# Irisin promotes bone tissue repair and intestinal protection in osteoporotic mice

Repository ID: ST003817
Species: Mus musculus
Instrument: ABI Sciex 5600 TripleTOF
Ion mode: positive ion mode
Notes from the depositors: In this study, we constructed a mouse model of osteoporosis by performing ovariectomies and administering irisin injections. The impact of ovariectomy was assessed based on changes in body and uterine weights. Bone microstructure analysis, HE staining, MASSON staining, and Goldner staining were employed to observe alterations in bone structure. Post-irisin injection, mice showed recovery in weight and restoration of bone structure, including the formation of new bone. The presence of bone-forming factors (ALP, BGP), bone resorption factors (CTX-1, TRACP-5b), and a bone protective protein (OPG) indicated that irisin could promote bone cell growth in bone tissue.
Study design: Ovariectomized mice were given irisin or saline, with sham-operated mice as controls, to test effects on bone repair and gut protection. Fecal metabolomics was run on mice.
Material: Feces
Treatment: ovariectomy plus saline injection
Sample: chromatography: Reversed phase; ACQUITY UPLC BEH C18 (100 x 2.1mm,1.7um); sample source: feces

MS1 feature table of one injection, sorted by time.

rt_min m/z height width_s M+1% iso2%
6.48 303.232 3.9e6 13 21 -
6.50 81.521 5.5e6 117 - -
6.50 94.046 3.3e6 121 - -
6.50 82.538 2.0e6 115 - -
6.50 167.013 1.8e6 123 - -
6.50 97.992 1.5e6 112 - -
6.50 544.340 1.1e6 7 39 -
6.51 102.536 1.7e6 16 - -
6.51 139.018 1.4e6 117 - -
6.53 358.368 1.0e7 5 21 -
6.54 84.285 1.0e6 8 - -
6.56 473.327 4.8e6 6 34 -
6.57 351.251 5.2e6 6 19 -
6.57 297.242 4.2e6 11 21 -
6.57 370.295 2.7e6 6 - -
6.57 293.248 2.6e6 15 25 -
6.57 261.221 1.6e6 10 22 -
6.57 374.326 1.4e6 8 25 -
6.57 346.295 1.4e6 6 - -
6.57 204.625 1.1e6 6 - -
6.58 520.340 5.4e6 8 27 5
6.58 371.258 1.6e6 8 33 -
6.58 122.547 1.0e6 118 - -
6.69 421.310 1.1e6 13 38 -
6.69 371.296 9.8e5 15 - -
6.70 270.316 7.7e6 7 19 -
6.70 177.164 4.8e6 7 13 -
6.70 309.683 2.2e6 14 43 -
6.74 235.169 3.3e6 13 16 -
6.74 102.536 1.7e6 32 - -
6.77 255.232 7.3e6 6 15 -
6.77 237.221 2.0e6 7 17 -
6.77 353.269 1.3e6 14 27 -
6.78 325.220 1.1e6 10 - -
6.79 271.227 3.1e6 12 17 -
6.81 323.258 1.5e6 17 28 -
6.81 389.269 1.4e6 9 29 -
6.83 353.177 2.3e6 15 20 -
6.83 245.227 2.2e6 17 22 -
6.83 451.314 1.6e6 6 49 -
6.83 111.117 1.6e6 30 - -
6.83 193.159 1.4e6 22 - -
6.83 84.285 1.2e6 14 - -
6.83 97.102 1.2e6 23 - -
6.84 179.143 1.7e6 16 - -
6.84 427.358 1.5e6 8 44 -
6.84 375.253 1.1e6 6 - -
6.84 409.347 9.7e5 6 - -
6.85 443.352 4.1e6 6 33 -
6.85 221.190 2.2e6 365 - -
6.85 840.567 1.8e6 6 59 -
6.85 425.342 1.8e6 10 36 -
6.85 433.332 1.1e6 6 - -
6.85 317.209 9.9e5 14 - -
6.87 796.542 4.6e6 6 45 18
6.87 258.243 1.2e6 13 - -
6.87 801.496 1.1e6 6 35 -
6.87 366.722 1.0e6 5 51 -
6.90 752.515 9.2e6 6 40 12
6.90 757.470 2.2e6 6 37 -
6.90 735.489 2.0e6 6 41 -
6.90 773.445 1.2e6 7 47 -
6.92 713.444 3.3e6 7 38 -
6.92 691.463 3.3e6 6 38 -
6.92 729.419 2.0e6 9 40 -
6.93 455.316 4.5e6 6 31 -
6.93 480.309 2.9e6 10 26 -
6.93 264.240 2.4e6 21 - -
6.93 343.196 1.6e6 6 33 -
6.93 249.185 1.4e6 20 - -
6.93 365.208 1.1e6 6 36 -
6.94 669.419 5.0e6 8 41 10
6.94 647.437 4.9e6 8 41 11
6.94 685.393 3.1e6 8 32 12
6.94 210.133 2.5e6 22 - -
6.97 603.411 7.5e6 6 32 8
6.97 625.392 6.6e6 8 34 9
6.97 641.366 3.5e6 9 32 10
6.98 321.182 1.7e6 6 34 -
6.98 110.522 1.6e6 7 - -
6.99 559.384 9.3e6 7 32 8
6.99 581.366 8.6e6 8 30 6
6.99 111.039 5.8e6 122 - -
7.00 438.298 7.5e6 6 25 -
7.00 597.340 4.3e6 8 30 12
7.00 330.264 1.9e6 5 23 -
7.00 299.169 1.6e6 7 32 -
7.00 604.442 1.5e6 9 38 -
7.00 359.295 1.2e6 7 37 -
7.01 553.313 3.1e6 9 35 -
7.01 560.416 1.9e6 7 34 -
7.01 277.156 1.5e6 6 36 -
7.03 509.288 2.5e6 8 26 -
7.03 516.390 2.1e6 10 41 -
7.03 255.143 1.2e6 7 27 -
7.04 400.306 1.0e7 6 25 -
7.04 427.306 9.5e6 6 27 4
7.04 383.279 6.5e6 6 27 -
7.04 405.261 5.8e6 6 21 -
7.04 356.279 2.6e6 8 - -
7.04 472.364 2.3e6 10 25 -
7.04 227.128 2.1e6 10 - -
7.04 465.261 1.6e6 7 40 -
7.04 271.154 1.2e6 6 - -
7.04 361.235 1.1e6 7 - -
7.06 468.309 1.3e6 8 24 -
7.07 99.532 2.7e6 121 - -
7.07 110.522 1.6e6 6 - -
7.09 253.216 1.6e6 8 22 -
7.11 189.619 1.6e6 24 20 -
7.11 102.536 1.6e6 3 - -
7.15 398.762 2.0e6 127 - -
7.23 459.347 8.1e6 6 32 -
7.23 110.522 1.8e6 23 - -
7.24 423.326 1.4e6 7 33 -
7.27 464.314 3.0e6 10 25 -
7.27 361.222 2.6e6 10 21 -
7.27 383.204 1.5e6 11 21 -
7.27 87.400 9.8e5 6 - -
7.29 102.536 1.7e6 56 - -
7.30 279.159 5.6e6 30 18 -
7.31 149.023 6.3e6 34 9 -
7.31 205.086 1.2e6 28 - -
7.37 209.125 1.5e6 9 20 -
7.38 109.023 1.4e6 162 - -
7.41 301.253 1.7e6 8 23 -
7.46 344.280 1.1e6 9 - -
7.47 497.324 1.0e6 61 - -
7.48 359.295 8.0e6 6 26 -
7.48 341.284 1.1e6 6 - -
7.49 441.336 5.7e6 6 32 -
7.50 522.355 5.2e6 11 29 -
7.56 399.326 2.1e6 9 33 -
7.56 455.316 1.1e6 7 31 -
7.60 265.253 9.2e6 6 19 -
7.61 211.140 3.2e6 9 23 -
7.61 396.220 1.9e6 9 25 55
7.61 247.242 1.2e6 8 18 -
7.61 443.353 9.9e5 6 - -
7.63 480.345 2.4e6 10 27 -
7.65 425.342 2.2e6 8 33 -
7.66 427.357 3.6e6 6 33 -
7.67 409.347 2.1e6 8 33 -
7.67 375.290 1.8e6 6 22 -
7.71 243.256 1.7e6 6 32 -
7.74 109.522 9.9e5 118 - -
7.77 153.139 1.1e7 14 - -
7.77 324.290 8.2e6 7 21 -
7.77 353.269 2.1e6 9 18 -
7.77 110.522 1.7e6 31 - -
7.89 281.248 2.0e6 10 17 -
7.89 210.133 1.3e6 7 29 -
7.99 441.373 6.9e6 7 31 6
7.99 482.324 3.2e6 8 24 -
7.99 423.362 2.7e6 8 41 -
8.01 448.291 1.3e6 12 - -
8.02 425.215 5.5e6 8 24 -
8.02 329.160 2.9e6 7 19 -
8.02 441.189 1.0e6 10 - -
8.03 406.748 1.2e6 165 - -
8.03 502.338 1.0e6 8 29 -
8.04 340.285 1.0e6 6 20 -
8.20 457.331 4.6e6 6 33 -
8.20 177.164 4.2e6 8 13 -
8.23 280.264 1.7e6 7 18 -
8.25 110.522 1.3e6 10 - -
8.28 84.285 2.5e6 71 - -
8.29 300.290 6.2e6 6 20 -
8.29 102.536 1.1e6 21 - -
8.35 439.357 3.7e6 8 30 -
8.45 313.274 2.3e6 9 18 -
8.46 217.633 1.7e6 9 30 -
8.47 355.284 8.6e6 7 23 -
8.47 263.237 4.9e6 7 21 -
8.47 84.285 2.7e6 16 - -
8.47 337.274 2.6e6 7 21 -
8.47 466.329 1.5e6 12 30 -
8.47 245.227 1.3e6 7 - -
8.47 226.619 1.1e6 8 - -
8.57 257.271 1.1e6 6 31 -
8.58 326.306 4.9e6 9 21 -
8.71 84.509 1.1e6 85 - -
8.80 443.352 1.7e6 10 29 -
8.83 256.264 3.2e6 9 16 -
8.86 762.591 3.1e6 128 - -
8.86 84.285 3.1e6 14 - -
8.86 813.683 1.3e6 159 - -
8.94 809.587 2.6e6 158 - -
8.95 110.522 1.1e6 3 - -
8.99 772.585 1.4e6 145 - -
9.04 110.522 1.0e6 7 - -
9.05 782.569 8.9e6 173 - -
9.05 834.601 7.0e6 111 55 -
9.05 808.584 5.3e6 154 - -
9.05 84.285 3.3e6 7 - -
9.05 87.400 2.2e6 140 - -
9.05 84.397 1.4e6 122 - -
9.05 84.509 1.3e6 7 - -
9.05 90.066 1.3e6 99 - -
9.05 184.074 1.0e6 142 - -
9.06 734.570 2.5e6 144 45 14
9.06 87.511 1.0e6 74 - -
9.10 282.279 5.8e6 8 20 -
9.10 836.611 1.8e6 121 - -
9.17 84.509 1.1e6 4 - -
9.18 768.590 1.1e6 103 - -
9.20 84.285 2.8e6 9 - -
9.22 124.087 7.4e6 4 - -
9.27 84.285 2.5e6 41 - -
9.29 357.300 1.3e6 12 25 -
9.33 84.509 9.9e5 40 - -
9.39 110.522 1.0e6 12 - -
9.41 411.363 9.1e6 9 32 4
9.41 393.351 3.8e6 8 30 -
9.48 124.087 1.4e6 3 - -
9.58 328.321 7.5e6 7 21 -
9.59 112.520 1.1e6 8 - -
9.61 113.017 2.1e6 50 - -
9.61 780.551 1.9e6 90 53 -
9.63 99.513 4.2e6 188 - -
9.63 383.367 3.0e6 35 29 -
9.64 184.986 3.5e6 196 7 39
9.64 111.522 3.4e6 54 - -
9.64 90.507 3.3e6 43 - -
9.65 91.505 1.3e6 35 - -
9.67 409.347 9.0e6 7 34 -
9.67 139.988 2.3e6 177 - -
9.67 100.510 1.7e6 34 - -
9.67 494.566 1.4e6 51 - -
9.67 538.520 1.0e6 34 - -
9.68 110.522 1.4e6 24 - -
9.68 832.582 1.2e6 83 - -
9.72 156.991 1.6e6 197 - -
9.74 101.109 1.0e6 8 - -
9.76 112.520 1.2e6 11 - -
9.77 131.534 1.5e6 43 - -
9.78 124.087 4.1e6 3 - -
9.78 100.116 2.0e6 13 - -
9.88 110.522 1.0e6 8 - -
9.98 102.092 7.1e6 96 - -
9.99 110.522 9.9e5 15 - -
10.00 83.061 5.0e6 3 - -
10.00 113.071 1.6e6 3 - -
10.00 76.040 1.4e6 6 - -
10.00 101.035 1.2e6 4 - -
10.00 101.071 1.0e6 6 - -
10.05 85.085 2.8e6 39 - -
10.07 83.061 3.5e6 3 - -
10.07 101.035 2.1e6 2 - -
10.08 284.295 1.8e6 8 22 -
10.09 100.109 2.4e6 8 - -
10.11 90.507 1.9e6 9 - -
10.13 136.022 5.0e6 201 - -
10.18 83.061 4.0e6 3 - -
10.18 101.035 2.0e6 4 - -
10.18 113.071 1.9e6 3 - -
10.18 101.071 1.4e6 3 - -
10.19 110.071 9.7e5 15 - -
10.20 100.116 2.8e6 8 - -
10.26 256.264 2.3e6 14 18 -
10.30 90.507 1.5e6 17 - -
10.33 100.064 2.4e6 4 - -
10.34 83.061 7.3e6 3 3 -
10.34 85.077 6.2e6 169 - -
10.34 113.071 3.5e6 3 - -
10.34 85.040 2.6e6 3 - -
10.34 99.056 1.5e6 3 - -
10.35 101.035 4.8e6 3 - -
10.35 101.071 3.2e6 3 - -
10.35 76.040 2.9e6 3 - -
10.35 115.050 1.7e6 6 - -
10.37 126.128 1.0e7 36 - -
10.40 87.092 4.5e6 45 - -
10.42 100.109 2.7e6 7 - -
10.43 537.536 1.4e6 59 - -
10.44 85.040 3.0e6 4 - -
10.44 76.040 2.0e6 6 - -
10.47 139.123 1.0e7 58 - -
10.47 85.085 3.7e6 25 - -
10.47 81.045 1.0e6 4 - -
10.49 113.071 4.2e6 3 - -
10.49 101.035 4.1e6 3 - -
10.49 115.050 1.2e6 8 - -
10.51 171.149 4.7e6 196 - -
10.51 88.076 4.7e6 80 - -
10.57 100.064 2.0e6 5 - -
10.57 139.075 1.7e6 3 - -
10.60 139.123 1.0e7 18 - -
10.61 76.040 2.6e6 8 - -
10.62 128.139 1.2e6 21 - -
10.66 101.035 6.2e6 7 - -
10.66 446.376 1.1e6 9 30 -
10.66 165.091 1.0e6 10 - -
10.68 139.074 1.9e6 3 - -
10.68 156.077 1.1e6 3 - -
10.70 111.092 8.3e6 82 - -
10.70 87.092 4.7e6 15 - -
10.73 99.081 8.2e6 14 - -
10.73 83.061 7.7e6 4 - -
10.73 113.071 6.3e6 3 5 -
10.73 99.056 2.5e6 3 - -
10.73 81.045 1.3e6 3 - -
10.74 85.040 4.9e6 3 - -
10.74 140.082 4.4e6 3 - -
10.74 123.079 3.8e6 4 16 -
10.74 100.064 2.6e6 2 - -
10.74 139.074 1.5e6 3 - -
10.74 110.072 1.2e6 8 - -
10.74 125.084 1.2e6 8 - -
10.74 97.077 1.1e6 5 - -
10.74 112.087 1.0e6 6 - -
10.77 98.094 2.0e6 6 - -
10.78 76.040 3.0e6 3 - -
10.79 115.050 2.1e6 8 - -
10.80 128.139 1.4e6 21 - -
10.84 299.258 9.8e5 54 - -
10.85 86.097 1.0e7 77 - -
10.85 87.092 4.7e6 6 - -
10.86 88.076 4.4e6 55 - -
10.89 99.056 2.6e6 3 - -
10.89 81.045 1.3e6 3 - -
10.90 83.061 7.8e6 4 - -
10.90 113.071 6.3e6 4 - -
10.90 140.082 4.3e6 3 - -
10.90 85.040 3.9e6 3 - -
10.90 123.079 3.3e6 3 - -
10.90 76.040 2.3e6 4 - -
10.90 115.051 1.8e6 4 - -
10.90 139.074 1.1e6 4 - -
10.90 125.084 9.9e5 3 - -
10.93 679.549 1.8e6 45 51 -
10.97 101.035 8.3e6 6 - -
10.97 101.071 4.5e6 6 - -
10.98 112.051 2.0e6 7 - -
10.99 113.071 6.0e6 6 - -
11.02 85.040 4.1e6 9 - -
11.02 76.040 2.5e6 6 - -
11.04 568.427 1.5e6 8 40 15
11.05 87.092 5.3e6 9 - -
11.05 112.087 1.5e6 3 - -
11.05 126.103 9.9e5 7 - -
11.09 403.233 2.3e6 53 - -
11.09 444.332 1.5e6 62 29 -
11.10 99.056 3.3e6 5 - -
11.10 128.139 1.4e6 14 - -
11.10 156.077 1.2e6 15 - -
11.13 425.215 2.3e6 36 - -
11.13 76.040 2.2e6 2 - -
11.13 493.314 1.7e6 29 31 -
11.14 532.385 3.1e6 40 32 8
11.14 537.340 1.2e6 27 - -
11.14 142.154 1.2e6 7 - -
11.16 140.082 4.7e6 3 - -
11.16 110.072 1.2e6 10 - -
11.17 413.378 4.5e6 28 33 7
11.17 620.437 2.4e6 37 40 -
11.18 576.411 3.0e6 35 - -
11.18 488.359 2.4e6 44 - -
11.18 664.463 1.8e6 39 41 -
11.18 449.287 1.5e6 34 38 -
11.18 581.366 1.1e6 29 - -
11.21 708.487 1.1e6 29 - -
11.21 405.261 9.7e5 34 - -
11.23 142.155 1.1e6 9 - -
11.25 87.092 5.6e6 20 - -
11.26 115.050 1.9e6 6 - -
11.26 284.295 1.2e6 16 19 -
11.27 113.071 7.3e6 2 - -
11.29 128.139 1.5e6 16 - -
11.30 100.096 1.1e6 8 - -
11.31 123.079 4.5e6 4 12 27
11.31 85.040 3.9e6 8 - -
11.32 81.045 1.4e6 3 - -
11.37 338.342 7.0e6 13 24 3
11.37 140.082 4.0e6 2 - -
11.37 139.074 1.8e6 15 - -
11.37 128.147 1.5e6 12 - -
11.39 128.139 1.5e6 8 - -
11.40 83.061 7.9e6 4 - -
11.40 113.071 7.0e6 3 - -
11.40 101.035 5.5e6 4 - -
11.40 99.056 2.9e6 3 - -
11.40 76.040 2.5e6 5 - -
11.40 115.050 1.9e6 4 - -
11.40 112.051 1.7e6 5 - -
11.40 81.045 1.6e6 3 - -
11.41 140.082 5.8e6 3 8 -
11.41 123.079 5.2e6 3 - -
11.41 85.040 4.4e6 3 - -
11.41 98.072 1.4e6 151 - -
11.41 556.530 1.3e6 26 - -
11.44 75.100 2.5e6 99 - -
11.47 112.087 1.6e6 4 - -
11.47 110.072 1.5e6 8 - -
11.47 97.077 1.5e6 4 - -
11.47 158.154 1.4e6 180 - -
11.50 100.064 3.5e6 3 - -
11.50 139.074 2.1e6 5 - -
11.50 156.077 1.0e6 6 - -
11.55 99.081 9.8e6 8 - -
